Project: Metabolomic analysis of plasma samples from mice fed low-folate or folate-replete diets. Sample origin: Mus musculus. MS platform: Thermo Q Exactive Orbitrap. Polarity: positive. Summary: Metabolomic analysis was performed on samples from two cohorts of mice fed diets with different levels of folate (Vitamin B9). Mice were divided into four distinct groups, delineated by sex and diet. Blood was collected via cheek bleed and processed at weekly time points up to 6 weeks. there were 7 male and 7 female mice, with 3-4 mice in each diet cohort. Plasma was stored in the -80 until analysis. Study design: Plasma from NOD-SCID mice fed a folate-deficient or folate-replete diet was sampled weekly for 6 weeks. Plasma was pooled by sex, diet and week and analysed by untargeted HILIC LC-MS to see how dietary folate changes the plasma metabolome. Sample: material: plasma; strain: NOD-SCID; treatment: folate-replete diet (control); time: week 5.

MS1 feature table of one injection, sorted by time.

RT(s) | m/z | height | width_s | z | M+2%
911 | 135.107 | 1.9e5 | 21 | - | -
911 | 103.955 | 7.2e4 | 65 | - | -
913 | 318.938 | 9.5e4 | 152 | - | -
913 | 82.014 | 7.9e4 | 44 | - | -
913 | 251.000 | 7.5e4 | 19 | - | -
913 | 202.922 | 6.6e4 | 22 | - | -
914 | 212.106 | 2.0e5 | 17 | - | -
914 | 297.960 | 5.8e4 | 15 | - | -
915 | 161.096 | 5.8e4 | 12 | - | -
916 | 115.095 | 1.1e5 | 288 | - | -
916 | 115.075 | 9.2e4 | 139 | - | -
916 | 199.169 | 8.1e4 | 31 | - | -
916 | 116.115 | 7.4e4 | 18 | - | -
916 | 126.055 | 7.1e4 | 71 | - | -
916 | 213.146 | 6.1e4 | 6 | - | -
917 | 673.229 | 4.7e5 | 94 | - | -
917 | 400.887 | 1.2e5 | 233 | - | -
917 | 219.195 | 7.2e4 | 10 | - | -
917 | 378.901 | 5.7e4 | 11 | - | -
919 | 290.087 | 1.5e5 | 85 | - | -
919 | 97.040 | 6.7e4 | 7 | - | -
921 | 780.856 | 6.2e4 | 11 | - | -
921 | 207.124 | 5.9e4 | 12 | - | -
924 | 452.880 | 1.1e5 | 82 | - | -
924 | 125.107 | 5.8e4 | 11 | - | -
925 | 352.909 | 7.9e4 | 16 | - | -
925 | 249.185 | 7.1e4 | 56 | - | -
925 | 277.199 | 6.9e4 | 29 | - | -
926 | 823.015 | 9.4e4 | 21 | - | -
926 | 139.018 | 5.3e4 | 12 | - | -
927 | 382.876 | 1.5e5 | 224 | - | -
927 | 234.918 | 7.8e4 | 8 | - | -
928 | 710.829 | 1.0e5 | 17 | - | -
931 | 744.631 | 1.2e5 | 8 | - | -
931 | 384.221 | 9.4e4 | 166 | - | -
934 | 212.087 | 1.9e5 | 27 | - | -
934 | 136.076 | 8.0e4 | 74 | - | -
936 | 274.944 | 7.7e4 | 30 | - | -
936 | 175.090 | 7.6e4 | 29 | - | -
937 | 391.960 | 1.2e5 | 151 | - | -
937 | 113.071 | 7.2e4 | 35 | - | -
938 | 212.105 | 2.1e5 | 57 | - | -
938 | 710.647 | 1.4e5 | 15 | - | -
938 | 212.081 | 9.6e4 | 24 | - | -
938 | 158.118 | 8.5e4 | 30 | - | -
938 | 744.725 | 6.9e4 | 8 | - | -
939 | 131.090 | 1.0e5 | 73 | - | -
940 | 781.144 | 8.4e4 | 8 | - | -
942 | 212.104 | 1.9e5 | 28 | - | -
942 | 219.195 | 6.7e4 | 23 | - | -
942 | 142.086 | 6.6e4 | 35 | - | -
944 | 190.050 | 6.1e4 | 11 | - | -
945 | 284.870 | 3.0e5 | 19 | - | -
945 | 151.097 | 6.6e4 | 17 | - | -
945 | 297.960 | 5.5e4 | 8 | - | -
947 | 262.888 | 5.5e5 | 17 | - | -
948 | 151.112 | 6.8e4 | 11 | - | -
948 | 125.107 | 6.0e4 | 13 | - | -
949 | 822.906 | 2.0e5 | 18 | - | -
949 | 306.852 | 9.5e4 | 18 | - | -
950 | 163.075 | 7.8e4 | 45 | - | -
951 | 337.899 | 2.8e5 | 15 | - | -
951 | 173.137 | 8.9e4 | 33 | - | -
953 | 274.932 | 1.5e5 | 102 | - | -
953 | 342.854 | 1.4e5 | 13 | - | -
953 | 313.983 | 7.1e4 | 22 | - | -
954 | 135.097 | 1.6e5 | 16 | - | -
954 | 166.975 | 7.0e4 | 15 | - | -
954 | 384.220 | 6.8e4 | 8 | - | -
955 | 173.117 | 1.1e5 | 143 | - | -
955 | 207.124 | 7.3e4 | 28 | - | -
957 | 212.081 | 1.0e5 | 25 | - | -
959 | 135.107 | 1.5e5 | 5 | - | -
959 | 128.071 | 9.1e4 | 137 | - | -
959 | 97.040 | 8.6e4 | 79 | - | -
960 | 135.096 | 2.0e5 | 48 | - | -
960 | 126.055 | 9.7e4 | 149 | - | -
960 | 82.014 | 8.4e4 | 60 | - | -
961 | 116.115 | 5.9e4 | 10 | - | -
962 | 142.086 | 9.3e4 | 110 | - | -
962 | 240.142 | 6.7e4 | 11 | - | -
962 | 141.051 | 6.0e4 | 8 | - | -
963 | 115.075 | 8.2e4 | 44 | - | -
963 | 378.901 | 8.1e4 | 28 | - | -
965 | 136.108 | 6.2e4 | 10 | - | -
966 | 212.109 | 1.3e5 | 105 | - | -
966 | 131.090 | 7.3e4 | 10 | - | -
971 | 212.179 | 1.0e5 | 34 | - | -
972 | 104.071 | 4.3e5 | 179 | - | -
972 | 212.081 | 1.0e5 | 19 | - | -
973 | 213.146 | 9.0e4 | 34 | - | -
974 | 116.115 | 6.9e4 | 11 | - | -
977 | 212.106 | 2.4e5 | 39 | - | -
977 | 135.107 | 1.8e5 | 29 | - | -
977 | 278.903 | 1.2e5 | 208 | - | -
977 | 151.097 | 8.0e4 | 25 | - | -
978 | 744.631 | 1.7e5 | 18 | - | -
978 | 162.076 | 9.6e4 | 213 | - | -
978 | 158.118 | 9.2e4 | 28 | - | -
978 | 249.185 | 9.0e4 | 46 | - | -
